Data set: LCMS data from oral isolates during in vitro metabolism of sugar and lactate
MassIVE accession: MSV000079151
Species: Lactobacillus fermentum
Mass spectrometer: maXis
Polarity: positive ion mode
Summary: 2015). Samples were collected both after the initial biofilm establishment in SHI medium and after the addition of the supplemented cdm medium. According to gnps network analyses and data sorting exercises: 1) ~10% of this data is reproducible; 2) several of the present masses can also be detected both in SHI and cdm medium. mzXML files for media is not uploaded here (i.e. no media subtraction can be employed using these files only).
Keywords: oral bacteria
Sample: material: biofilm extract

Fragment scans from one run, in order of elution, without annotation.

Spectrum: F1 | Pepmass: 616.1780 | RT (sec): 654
[249.155,8]
[307.141,6]
[322.265,7]
[360.034,8]
[414.932,7]
[427.220,7]
[441.215,6]
[479.937,8]
[484.132,6]
[498.151,14]
[498.181,11]
[499.161,14]
[513.175,7]
[514.958,6]
[555.164,10]
[555.247,7]
[556.159,21]
[556.650,11]
[557.162,77]
[558.167,37]
[558.619,9]
[559.154,7]
[594.473,6]
[596.707,6]
[608.192,8]
[614.167,10]
[614.201,12]
[616.173,100]
END

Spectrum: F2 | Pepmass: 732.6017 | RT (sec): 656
[97.105,11]
[125.002,10]
[135.005,12]
[184.073,100]
[214.021,10]
[261.014,12]
[283.298,11]
[299.195,10]
[308.300,11]
[310.330,11]
[322.268,10]
[329.247,20]
[348.297,11]
[382.978,15]
[420.341,12]
[500.206,12]
[513.906,14]
[587.564,11]
[589.552,37]
[590.555,13]
[591.560,19]
[599.048,11]
[644.011,23]
[648.140,11]
[680.806,11]
[730.523,10]
[730.575,40]
[732.599,22]
END

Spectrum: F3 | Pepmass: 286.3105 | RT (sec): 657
[129.071,11]
[133.101,9]
[151.150,7]
[155.981,7]
[162.072,7]
[162.138,9]
[163.153,9]
[165.040,4]
[172.062,11]
[174.985,10]
[201.168,8]
[202.132,6]
[216.928,8]
[240.113,5]
[244.861,7]
[247.888,7]
[252.832,8]
[267.220,7]
[268.295,7]
[269.228,9]
[276.986,7]
[284.331,6]
[286.311,100]
END

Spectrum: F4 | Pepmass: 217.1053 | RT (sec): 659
[135.002,11]
[142.955,11]
[147.111,12]
[174.994,13]
[184.167,15]
[191.220,7]
[217.104,100]
END

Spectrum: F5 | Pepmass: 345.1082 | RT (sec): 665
[98.021,2]
[124.999,2]
[156.138,27]
[163.075,1]
[184.073,5]
[186.894,1]
[203.174,1]
[229.839,1]
[246.043,2]
[250.253,1]
[251.258,2]
[275.931,1]
[286.321,1]
[289.059,2]
[303.223,2]
[304.725,1]
[312.230,2]
[326.840,2]
[343.072,1]
[343.194,1]
[343.224,1]
[345.106,100]
END

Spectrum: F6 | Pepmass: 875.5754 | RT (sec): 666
[156.146,10]
[238.018,8]
[304.080,8]
[308.961,8]
[329.985,8]
[345.105,100]
[346.112,23]
[347.101,11]
[348.981,10]
[349.137,8]
[418.149,7]
[421.868,9]
[475.001,8]
[553.288,13]
[553.466,9]
[561.242,9]
[575.905,11]
[619.869,8]
[627.040,9]
[628.890,13]
[630.308,11]
[632.158,10]
[743.590,7]
[789.992,8]
[794.126,8]
[814.807,8]
[854.029,7]
[873.635,7]
END

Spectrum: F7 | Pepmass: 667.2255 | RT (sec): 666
[156.138,15]
[157.142,2]
[345.107,100]
[346.109,16]
[347.104,9]
[348.104,1]
END

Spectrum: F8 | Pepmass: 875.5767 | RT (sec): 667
[156.136,29]
[158.963,13]
[218.090,11]
[286.982,11]
[302.970,10]
[309.006,13]
[345.106,100]
[346.114,37]
[347.100,22]
[347.210,11]
[352.260,9]
[379.303,9]
[384.893,11]
[409.155,10]
[488.177,15]
[490.374,10]
[554.489,14]
[628.945,10]
[665.394,9]
[673.235,10]
[702.194,10]
[716.346,9]
[762.760,10]
[765.334,9]
[768.509,9]
[809.640,10]
[826.901,10]
[872.765,12]
END

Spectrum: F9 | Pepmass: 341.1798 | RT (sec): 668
[107.016,12]
[122.954,12]
[130.938,9]
[151.006,11]
[151.150,10]
[156.143,9]
[163.079,17]
[163.107,7]
[185.127,10]
[192.041,12]
[193.049,7]
[198.854,7]
[217.051,11]
[217.092,5]
[221.925,11]
[239.087,10]
[252.101,9]
[263.098,9]
[265.136,15]
[268.181,10]
[276.956,11]
[278.213,7]
[279.123,9]
[285.228,9]
[303.226,9]
[339.350,17]
[341.179,100]
END

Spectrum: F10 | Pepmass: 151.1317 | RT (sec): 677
[106.066,1]
[108.084,2]
[117.073,1]
[120.081,6]
[121.088,1]
[122.097,1]
[128.073,1]
[134.096,28]
[135.104,100]
[136.107,9]
[149.119,3]
[151.132,20]
END

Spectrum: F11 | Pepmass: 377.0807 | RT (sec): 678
[135.000,1]
[136.068,1]
[156.139,2]
[177.941,1]
[210.096,1]
[242.057,1]
[269.868,1]
[369.013,1]
[374.310,1]
[375.304,2]
[377.079,100]
END

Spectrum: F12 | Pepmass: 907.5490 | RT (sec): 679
[121.101,4]
[156.138,4]
[184.078,3]
[209.238,5]
[218.911,4]
[264.948,4]
[298.136,4]
[330.241,4]
[331.150,4]
[374.300,12]
[377.078,100]
[378.080,18]
[379.074,11]
[481.931,4]
[487.821,4]
[490.868,4]
[527.082,4]
[552.216,4]
[556.133,3]
[558.209,4]
[606.798,4]
[632.573,4]
[726.888,4]
[740.478,4]
[761.809,4]
[778.622,5]
[839.291,4]
[844.083,4]
END

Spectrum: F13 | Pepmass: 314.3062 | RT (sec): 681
[70.064,5]
[115.958,9]
[135.113,7]
[139.110,8]
[149.129,10]
[174.144,8]
[184.075,9]
[191.033,7]
[206.953,12]
[209.155,8]
[229.016,5]
[238.909,10]
[253.257,13]
[261.242,5]
[262.147,10]
[266.953,8]
[267.266,6]
[269.293,8]
[271.256,6]
[275.095,9]
[276.265,8]
[296.293,7]
[297.283,8]
[298.284,10]
[308.063,6]
[311.706,5]
[312.372,14]
[314.304,100]
END

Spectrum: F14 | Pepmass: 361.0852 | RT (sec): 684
[116.054,36]
[117.057,3]
[118.048,5]
[119.051,3]
[125.002,2]
[129.118,3]
[139.002,3]
[149.102,3]
[153.094,3]
[163.118,3]
[167.092,3]
[172.028,2]
[172.115,100]
[173.116,12]
[174.110,3]
[174.165,3]
[181.154,4]
[184.072,5]
[185.078,3]
[209.942,3]
[247.102,4]
[265.269,3]
[266.281,2]
[295.188,3]
[297.072,2]
[323.248,3]
[355.262,2]
[361.081,14]
END

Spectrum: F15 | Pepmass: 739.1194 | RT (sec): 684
[116.053,21]
[147.118,2]
[172.116,100]
[173.117,11]
[174.109,4]
[236.029,2]
[259.088,2]
[346.805,2]
[378.853,2]
[398.227,2]
[401.021,43]
[401.095,2]
[402.026,16]
[403.020,27]
[404.028,5]
[405.024,3]
[406.462,2]
[407.940,2]
[419.036,12]
[420.038,3]
[421.030,3]
[421.766,2]
[443.342,2]
[505.755,2]
[632.193,2]
[645.018,2]
[703.946,2]
[739.115,56]
END

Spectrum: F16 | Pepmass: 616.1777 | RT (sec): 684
[172.120,9]
[180.986,11]
[222.058,10]
[317.102,13]
[335.164,9]
[354.007,11]
[370.912,9]
[432.981,16]
[442.868,10]
[451.102,11]
[498.131,8]
[518.051,12]
[524.964,10]
[538.026,13]
[539.800,10]
[544.139,11]
[548.957,10]
[554.932,10]
[557.163,64]
[558.169,29]
[559.158,9]
[562.572,8]
[583.216,8]
[613.252,13]
[613.316,10]
[613.385,9]
[614.377,11]
[616.174,100]
END

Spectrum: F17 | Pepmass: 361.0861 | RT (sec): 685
[45.056,1]
[95.082,1]
[116.053,25]
[116.849,1]
[118.048,3]
[118.062,2]
[160.009,1]
[172.115,100]
[172.156,1]
[173.118,11]
[174.109,4]
[184.071,2]
[184.945,1]
[185.081,1]
[208.905,1]
[254.246,1]
[264.269,1]
[265.265,1]
[287.012,1]
[295.178,2]
[305.998,1]
[316.928,1]
[319.189,1]
[329.005,1]
[359.219,2]
[361.084,9]
END

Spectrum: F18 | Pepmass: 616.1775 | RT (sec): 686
[134.998,10]
[172.112,12]
[173.116,10]
[262.914,12]
[310.302,10]
[336.217,8]
[337.276,9]
[353.924,11]
[363.084,15]
[387.678,14]
[441.165,9]
[498.094,11]
[498.149,14]
[515.319,8]
[522.932,9]
[535.099,8]
[542.921,9]
[557.163,37]
[558.162,11]
[559.162,19]
[572.157,9]
[598.162,8]
[599.131,8]
[612.292,8]
[613.302,11]
[614.480,8]
[614.552,17]
[616.175,100]
END

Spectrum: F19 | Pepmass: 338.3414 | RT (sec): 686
[100.117,1]
[116.053,33]
[117.056,3]
[118.048,1]
[134.999,1]
[149.014,1]
[172.115,100]
[173.118,14]
[174.112,2]
[202.953,1]
[211.094,1]
[232.936,1]
[245.996,1]
[294.047,1]
[303.304,1]
END

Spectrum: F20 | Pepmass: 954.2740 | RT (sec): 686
[135.004,12]
[245.235,15]
[320.873,10]
[362.095,13]
[373.207,11]
[472.882,12]
[507.183,14]
[554.881,11]
[557.148,11]
[569.789,14]
[598.167,12]
[599.399,12]
[609.375,15]
[613.444,11]
[615.193,11]
[615.442,10]
[615.507,16]
[615.561,11]
[616.174,100]
[617.184,44]
[618.176,14]
[619.189,11]
[632.814,11]
[637.463,10]
[730.079,11]
[821.792,13]
[830.550,11]
[944.401,14]
END

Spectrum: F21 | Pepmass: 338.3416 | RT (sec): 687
[109.097,4]
[116.054,19]
[117.055,3]
[125.006,4]
[135.007,5]
[163.146,5]
[172.116,100]
[173.119,20]
[174.110,2]
[184.072,3]
[195.176,4]
[198.187,3]
[200.951,3]
[227.143,4]
[233.237,3]
[250.265,5]
[278.248,5]
[278.280,3]
[297.217,4]
[298.091,4]
[301.375,4]
[316.804,5]
[321.329,5]
[323.219,3]
[331.110,3]
[335.255,3]
[336.312,3]
[338.340,7]
END

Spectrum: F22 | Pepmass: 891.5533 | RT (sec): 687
[116.054,19]
[117.057,13]
[118.046,10]
[172.114,100]
[173.120,20]
[226.949,8]
[270.978,8]
[317.155,9]
[323.889,15]
[361.083,59]
[362.084,27]
[363.080,12]
[364.095,10]
[364.876,10]
[394.890,8]
[433.959,11]
[476.103,9]
[524.749,10]
[547.205,11]
[553.457,31]
[554.000,8]
[554.458,23]
[686.827,8]
[745.523,9]
[807.665,10]
[869.498,8]
[887.406,11]
[891.549,8]
END

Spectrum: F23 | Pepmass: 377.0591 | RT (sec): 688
[151.959,100]
[171.012,54]
[174.112,62]
[222.964,74]
[252.936,60]
[299.846,83]
[308.985,42]
[336.148,42]
[336.290,54]
[338.205,56]
[340.225,60]
[353.763,94]
[358.254,62]
[375.236,71]
END

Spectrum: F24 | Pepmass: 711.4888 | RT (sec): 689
[100.075,5]
[156.133,5]
[172.112,7]
[173.111,6]
[273.187,5]
[284.267,6]
[365.120,7]
[366.326,5]
[366.925,6]
[367.239,100]
[368.244,36]
[369.244,11]
[370.255,10]
[371.258,6]
[372.258,8]
[375.310,5]
[378.280,6]
[401.012,6]
[423.280,6]
[424.886,5]
[468.926,6]
[508.874,6]
[544.141,5]
[595.944,5]
[601.208,6]
[707.577,6]
[708.839,6]
[711.488,17]
END

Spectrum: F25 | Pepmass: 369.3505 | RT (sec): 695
[91.052,15]
[109.103,25]
[119.090,14]
[127.147,16]
[135.124,16]
[136.133,14]
[145.100,15]
[147.117,19]
[159.115,13]
[161.132,18]
[175.149,26]
[185.081,13]
[207.954,18]
[233.233,14]
[235.244,14]
[244.220,14]
[257.246,18]
[259.248,16]
[308.985,13]
[309.941,14]
[314.312,14]
[320.991,20]
[325.201,13]
[327.230,15]
[351.280,14]
[360.019,14]
[367.240,31]
[369.352,100]
END

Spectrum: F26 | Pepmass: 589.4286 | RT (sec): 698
[163.016,10]
[173.079,11]
[180.956,10]
[214.010,13]
[243.996,14]
[269.248,12]
[304.027,12]
[305.273,12]
[309.216,11]
[347.046,10]
[355.949,10]
[378.276,14]
[397.326,10]
[406.153,16]
[426.315,12]
[427.479,10]
[428.302,14]
[428.813,14]
[436.332,14]
[471.213,11]
[473.835,13]
[478.325,15]
[478.952,10]
[503.175,10]
[519.452,13]
[586.036,11]
[586.282,13]
[589.427,100]
END

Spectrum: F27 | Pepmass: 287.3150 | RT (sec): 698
[135.079,44]
[147.113,79]
[156.885,61]
[161.098,44]
[163.130,61]
[165.173,83]
[169.089,100]
[173.131,69]
[191.044,58]
[194.001,30]
[206.101,61]
[214.161,48]
[219.899,70]
[222.073,31]
[224.112,58]
[231.168,58]
[244.067,57]
[254.950,73]
[256.866,55]
[259.239,68]
[261.023,66]
[263.150,78]
[268.295,55]
[271.240,34]
[272.214,56]
[272.740,40]
[284.204,73]
[285.238,69]
END

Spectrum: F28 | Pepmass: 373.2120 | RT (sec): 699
[105.071,6]
[121.103,5]
[129.068,5]
[135.116,4]
[136.931,5]
[141.067,5]
[159.114,4]
[163.146,6]
[173.069,5]
[184.169,4]
[207.136,4]
[228.974,5]
[231.205,4]
[241.933,5]
[248.910,4]
[287.191,4]
[304.989,5]
[322.365,5]
[329.247,4]
[329.992,4]
[330.248,9]
[332.269,4]
[333.162,4]
[333.235,5]
[346.072,6]
[371.192,4]
[371.352,4]
[373.212,100]
END

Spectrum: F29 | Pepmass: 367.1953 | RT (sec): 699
[95.090,9]
[135.119,13]
[139.007,8]
[146.104,9]
[147.115,11]
[149.133,9]
[160.064,9]
[160.125,8]
[161.129,28]
[163.003,8]
[184.073,12]
[189.038,10]
[190.167,9]
[201.160,13]
[203.041,9]
[203.180,9]
[204.183,8]
[205.192,12]
[208.126,9]
[229.195,11]
[243.208,24]
[257.048,10]
[261.181,9]
[264.266,15]
[273.256,11]
[350.134,9]
[365.140,20]
[367.193,100]
END

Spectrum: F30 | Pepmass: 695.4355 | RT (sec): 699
[135.083,11]
[151.978,8]
[184.084,12]
[220.930,12]
[277.994,14]
[339.110,13]
[351.221,9]
[355.224,8]
[367.192,100]
[367.291,9]
[368.196,22]
[369.199,18]
[369.231,11]
[369.261,9]
[370.199,16]
[371.751,13]
[373.888,10]
[385.205,12]
[441.286,8]
[477.337,9]
[542.388,11]
[603.826,9]
[604.129,8]
[606.102,13]
[688.158,8]
[692.461,8]
[693.506,8]
[695.443,9]
END

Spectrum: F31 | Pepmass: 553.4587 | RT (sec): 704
[120.043,10]
[135.005,12]
[135.021,15]
[138.924,14]
[218.961,11]
[244.848,8]
[273.082,9]
[288.862,10]
[296.331,11]
[309.216,11]
[315.198,9]
[338.864,10]
[350.849,11]
[355.307,12]
[356.929,9]
[378.160,9]
[411.380,8]
[412.733,12]
[432.099,8]
[461.197,10]
[478.286,11]
[490.334,9]
[513.423,8]
[535.135,12]
[550.366,9]
[550.615,9]
[551.351,20]
[553.453,100]
END

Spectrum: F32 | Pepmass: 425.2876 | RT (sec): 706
[105.069,11]
[120.994,10]
[135.086,9]
[257.225,10]
[288.241,11]
[295.198,10]
[301.005,12]
[313.159,9]
[337.075,12]
[337.225,13]
[339.909,11]
[343.203,11]
[349.216,10]
[349.271,13]
[350.205,12]
[356.054,12]
[359.249,9]
[361.213,10]
[365.314,9]
[367.249,10]
[368.195,9]
[379.233,11]
[391.319,11]
[406.265,9]
[422.375,10]
[423.283,9]
[423.384,11]
[425.285,100]
END

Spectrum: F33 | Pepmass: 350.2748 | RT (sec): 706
[140.895,23]
[153.126,28]
[161.098,18]
[179.201,25]
[225.135,21]
[293.215,23]
[307.263,22]
[309.220,100]
[310.214,25]
[311.232,26]
[317.133,17]
[327.228,28]
[328.242,20]
[343.202,23]
[345.317,12]
[348.279,26]
[350.271,97]
END

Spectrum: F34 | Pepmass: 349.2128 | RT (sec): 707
[151.038,4]
[179.095,4]
[208.140,3]
[233.063,4]
[259.030,4]
[261.879,3]
[267.123,3]
[271.266,3]
[273.944,3]
[288.242,4]
[303.195,4]
[303.722,5]
[305.271,4]
[306.176,3]
[307.127,4]
[307.263,3]
[309.216,16]
[310.215,4]
[322.211,3]
[327.228,4]
[335.291,3]
[336.173,5]
[343.198,3]
[347.189,4]
[347.254,2]
[349.210,100]
END

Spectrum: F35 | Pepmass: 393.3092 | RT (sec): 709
[100.971,8]
[172.114,5]
[199.183,5]
[220.959,4]
[226.217,19]
[226.916,4]
[227.141,5]
[227.222,4]
[240.286,5]
[245.041,3]
[279.170,5]
[280.919,3]
[282.281,3]
[283.277,3]
[298.205,4]
[300.909,3]
[306.238,4]
[307.169,4]
[313.959,3]
[322.118,5]
[342.173,3]
[372.946,4]
[373.096,4]
[377.940,4]
[391.098,5]
[391.297,8]
[391.358,3]
[393.308,100]
END

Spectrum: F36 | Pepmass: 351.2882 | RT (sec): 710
[149.946,7]
[171.061,10]
[184.075,10]
[189.164,8]
[191.085,8]
[211.036,11]
[221.187,10]
[247.932,8]
[250.250,10]
[264.274,20]
[275.220,9]
[280.995,8]
[285.887,10]
[291.300,8]
[304.979,7]
[305.104,11]
[309.216,17]
[310.236,7]
[311.253,10]
[319.290,9]
[331.309,11]
[334.195,7]
[336.334,8]
[337.306,11]
[349.181,46]
[349.206,31]
[349.270,40]
[351.287,100]
END

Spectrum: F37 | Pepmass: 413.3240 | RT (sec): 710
[135.005,8]
[147.116,10]
[162.909,9]
[175.075,9]
[184.078,8]
[186.926,11]
[212.232,19]
[222.147,9]
[226.956,14]
[227.208,21]
[230.243,8]
[238.927,11]
[270.981,8]
[305.946,11]
[309.220,6]
[311.221,5]
[324.186,6]
[338.205,6]
[343.257,7]
[364.269,12]
[365.268,13]
[375.780,7]
[409.384,5]
[410.468,8]
[411.174,11]
[411.319,6]
[411.384,7]
[413.323,100]
END

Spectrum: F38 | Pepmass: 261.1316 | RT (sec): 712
[97.069,4]
[107.086,9]
[124.120,10]
[133.101,7]
[134.998,9]
[149.126,5]
[151.111,4]
[160.883,7]
[161.131,9]
[179.175,3]
[203.146,6]
[205.000,8]
[219.129,5]
[219.211,7]
[221.149,8]
[223.184,8]
[229.091,10]
[236.157,7]
[243.052,6]
[245.223,7]
[258.899,4]
[259.155,8]
[261.132,100]
END

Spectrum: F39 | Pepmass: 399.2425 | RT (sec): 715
[144.099,7]
[162.952,10]
[171.071,7]
[178.065,8]
[193.051,7]
[212.240,8]
[230.242,7]
[238.116,7]
[252.983,7]
[304.197,12]
[319.197,14]
[321.216,7]
[334.271,8]
[337.202,13]
[337.269,19]
[338.099,7]
[338.277,13]
[339.225,15]
[339.330,8]
[341.226,14]
[357.228,12]
[358.228,8]
[361.209,8]
[367.218,8]
[377.997,11]
[381.220,8]
[396.354,8]
[399.243,100]
END

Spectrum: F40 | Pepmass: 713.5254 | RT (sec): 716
[135.002,8]
[184.071,24]
[219.176,10]
[262.920,8]
[324.978,9]
[343.207,9]
[357.224,13]
[366.269,15]
[369.232,8]
[370.272,11]
[372.696,8]
[375.278,11]
[376.313,10]
[381.230,41]
[382.244,12]
[386.264,9]
[397.229,12]
[397.314,10]
[399.241,100]
[400.246,55]
[401.250,9]
[402.258,9]
[414.310,9]
[417.249,33]
[419.258,11]
[438.235,9]
[533.907,9]
[664.555,9]
END

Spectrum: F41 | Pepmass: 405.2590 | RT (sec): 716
[113.093,6]
[116.054,9]
[140.921,6]
[152.084,6]
[172.113,15]
[184.069,15]
[198.190,6]
[239.183,7]
[255.214,7]
[265.249,5]
[281.172,7]
[285.144,8]
[295.161,7]
[328.315,7]
[329.323,8]
[337.189,5]
[337.271,100]
[338.275,40]
[339.271,6]
[344.183,8]
[348.219,7]
[356.298,9]
[364.922,8]
[371.237,7]
[385.279,6]
[387.252,7]
[403.234,9]
[403.277,10]
END

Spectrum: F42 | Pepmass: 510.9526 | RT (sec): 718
[226.179,5]
[266.282,10]
[310.310,17]
[311.314,6]
[323.294,5]
[328.320,17]
[336.257,10]
[347.294,41]
[347.347,5]
[347.797,21]
[349.284,5]
[351.308,5]
[354.265,14]
[356.297,16]
[356.805,5]
[357.309,5]
[365.293,5]
[366.267,30]
[370.203,5]
[372.269,6]
[384.275,15]
[385.282,11]
[494.162,5]
[498.769,6]
[499.308,5]
[508.479,6]
[508.852,5]
[510.950,100]
END

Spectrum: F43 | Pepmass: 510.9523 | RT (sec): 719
[216.181,11]
[220.155,12]
[309.318,11]
[310.307,46]
[328.321,59]
[329.324,37]
[336.266,24]
[347.293,93]
[347.795,23]
[348.295,15]
[348.784,14]
[350.311,11]
[350.685,13]
[352.266,11]
[354.271,20]
[356.296,27]
[356.801,12]
[366.265,49]
[367.266,18]
[367.816,12]
[369.207,47]
[370.213,16]
[371.214,11]
[372.273,17]
[377.819,12]
[384.274,38]
[508.593,12]
[510.949,100]
END

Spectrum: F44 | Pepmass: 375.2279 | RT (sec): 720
[107.082,10]
[107.965,10]
[150.019,13]
[167.993,9]
[173.087,9]
[192.966,8]
[200.007,10]
[202.047,8]
[204.089,11]
[217.077,7]
[232.062,8]
[252.155,11]
[271.063,12]
[295.098,8]
[303.868,12]
[310.379,8]
[319.189,7]
[329.334,8]
[334.166,7]
[347.213,10]
[347.291,11]
[347.387,13]
[354.774,10]
[366.284,10]
[372.269,10]
[373.180,11]
[373.276,9]
[375.228,100]
END

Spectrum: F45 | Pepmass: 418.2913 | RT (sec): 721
[90.974,14]
[105.071,11]
[122.027,9]
[184.075,10]
[199.146,8]
[217.072,10]
[261.254,11]
[265.272,8]
[275.168,12]
[279.130,8]
[303.982,7]
[321.229,8]
[337.265,8]
[338.264,13]
[349.181,11]
[350.300,100]
[351.308,35]
[369.212,9]
[369.338,9]
[370.222,9]
[371.149,7]
[377.730,13]
[377.997,11]
[379.299,9]
[387.779,12]
[390.292,9]
[391.338,8]
[399.319,8]
END

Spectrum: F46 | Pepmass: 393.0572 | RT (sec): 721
[109.031,9]
[116.052,35]
[129.138,7]
[137.119,6]
[172.116,100]
[173.119,11]
[174.115,7]
[189.962,7]
[204.085,17]
[206.084,11]
[206.129,6]
[250.098,6]
[269.940,6]
[276.192,6]
[290.950,6]
[303.188,6]
[325.206,15]
[340.008,6]
[345.380,6]
[347.302,7]
[347.343,8]
[349.005,7]
[350.299,31]
[351.309,17]
[385.729,7]
[390.268,6]
[390.987,8]
[393.052,65]
END

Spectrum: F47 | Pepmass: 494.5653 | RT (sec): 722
[150.127,10]
[152.118,17]
[167.999,10]
[172.117,21]
[173.076,19]
[204.089,13]
[206.104,15]
[233.945,10]
[250.902,14]
[310.940,8]
[324.297,11]
[331.001,9]
[337.145,10]
[350.313,13]
[393.057,8]
[395.052,12]
[417.270,7]
[430.388,7]
[453.099,6]
[473.021,9]
[480.853,12]
[482.578,10]
[484.346,9]
[491.419,12]
[491.458,7]
[492.296,24]
[492.425,17]
[494.565,100]
END

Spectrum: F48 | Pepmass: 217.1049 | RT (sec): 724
[150.022,7]
[171.087,6]
[177.954,8]
[181.087,11]
[183.136,11]
[193.005,6]
[205.921,9]
[209.080,7]
[217.105,100]
END

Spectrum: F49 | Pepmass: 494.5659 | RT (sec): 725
[105.069,7]
[113.943,7]
[135.005,7]
[164.923,8]
[184.075,7]
[185.081,10]
[212.081,8]
[263.198,8]
[265.081,9]
[280.892,8]
[287.204,10]
[294.888,7]
[349.892,9]
[354.943,8]
[369.349,7]
[379.132,6]
[391.240,8]
[428.912,12]
[435.229,6]
[442.918,8]
[448.186,8]
[449.215,7]
[475.311,7]
[476.929,7]
[480.430,8]
[490.348,8]
[492.312,11]
[494.561,100]
END

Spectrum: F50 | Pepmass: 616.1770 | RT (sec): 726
[159.964,11]
[172.114,13]
[202.101,11]
[266.073,15]
[266.166,12]
[286.321,12]
[312.293,11]
[328.321,20]
[330.914,13]
[337.272,11]
[350.298,11]
[364.790,13]
[393.199,10]
[484.224,14]
[498.137,10]
[499.158,10]
[510.919,10]
[518.405,10]
[555.204,10]
[556.147,11]
[557.158,100]
[557.270,11]
[558.162,14]
[559.172,10]
[575.533,12]
[612.548,10]
[613.371,11]
[616.176,86]
END

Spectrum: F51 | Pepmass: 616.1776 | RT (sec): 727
[135.006,10]
[190.093,10]
[220.141,12]
[270.975,17]
[317.949,9]
[353.895,9]
[361.184,10]
[374.300,9]
[382.994,11]
[386.860,10]
[435.125,10]
[438.995,9]
[496.160,10]
[498.153,26]
[499.176,22]
[502.970,12]
[505.298,11]
[517.395,10]
[539.986,9]
[554.445,10]
[556.392,10]
[557.167,79]
[558.164,41]
[559.171,11]
[560.184,9]
[577.956,9]
[614.547,11]
[616.177,100]
END
